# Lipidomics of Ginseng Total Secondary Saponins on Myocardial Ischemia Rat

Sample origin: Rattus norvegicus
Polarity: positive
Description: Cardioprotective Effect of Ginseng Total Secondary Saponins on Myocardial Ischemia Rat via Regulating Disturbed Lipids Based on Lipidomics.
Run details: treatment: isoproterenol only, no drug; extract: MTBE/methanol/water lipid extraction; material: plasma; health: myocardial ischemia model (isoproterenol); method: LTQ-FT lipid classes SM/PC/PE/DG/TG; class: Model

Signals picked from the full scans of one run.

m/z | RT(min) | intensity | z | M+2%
875.656 | 15.85 | 4.2e4 | - | -
875.858 | 15.87 | 4.2e4 | - | -
901.805 | 15.88 | 1.2e6 | 1 | -
822.754 | 15.88 | 7.4e4 | - | -
900.762 | 15.88 | 6.7e4 | - | -
601.519 | 15.88 | 5.6e4 | - | -
668.633 | 15.94 | 1.7e5 | - | -
931.772 | 15.97 | 4.8e4 | - | -
926.817 | 15.99 | 7.0e5 | 1 | 25
952.833 | 15.99 | 2.1e5 | - | -
702.497 | 16.02 | 8.6e4 | - | -
953.837 | 16.03 | 1.3e5 | 1 | -
810.754 | 16.03 | 9.2e4 | 1 | -
977.829 | 16.03 | 3.3e4 | - | -
838.776 | 16.03 | 2.7e4 | - | -
872.771 | 16.05 | 3.8e4 | 1 | -
862.786 | 16.08 | 3.1e5 | 1 | 20
836.770 | 16.08 | 1.5e5 | 1 | -
793.599 | 16.08 | 4.0e4 | - | -
893.758 | 16.08 | 2.2e4 | - | -
979.852 | 16.08 | 2.2e4 | - | -
914.817 | 16.09 | 5.6e4 | 1 | -
758.568 | 16.09 | 1.5e4 | - | -
888.802 | 16.11 | 2.7e5 | 1 | 16
867.742 | 16.11 | 3.6e4 | - | -
906.761 | 16.11 | 1.7e4 | - | -
921.730 | 16.12 | 2.4e4 | - | -
927.780 | 16.12 | 1.4e4 | - | -
809.622 | 16.14 | 1.8e4 | - | -
463.408 | 16.14 | 1.3e4 | - | -
947.746 | 16.17 | 2.7e4 | 1 | -
696.537 | 16.18 | 1.6e4 | - | -
786.600 | 16.20 | 1.8e4 | - | -
934.858 | 16.23 | 2.8e4 | - | -
824.770 | 16.38 | 1.4e5 | - | -
850.786 | 16.40 | 8.8e5 | 1 | 13
928.832 | 16.40 | 3.0e5 | 1 | 17
904.823 | 16.40 | 2.5e5 | 1 | -
927.812 | 16.40 | 1.6e5 | - | -
438.400 | 16.40 | 7.9e4 | 2 | -
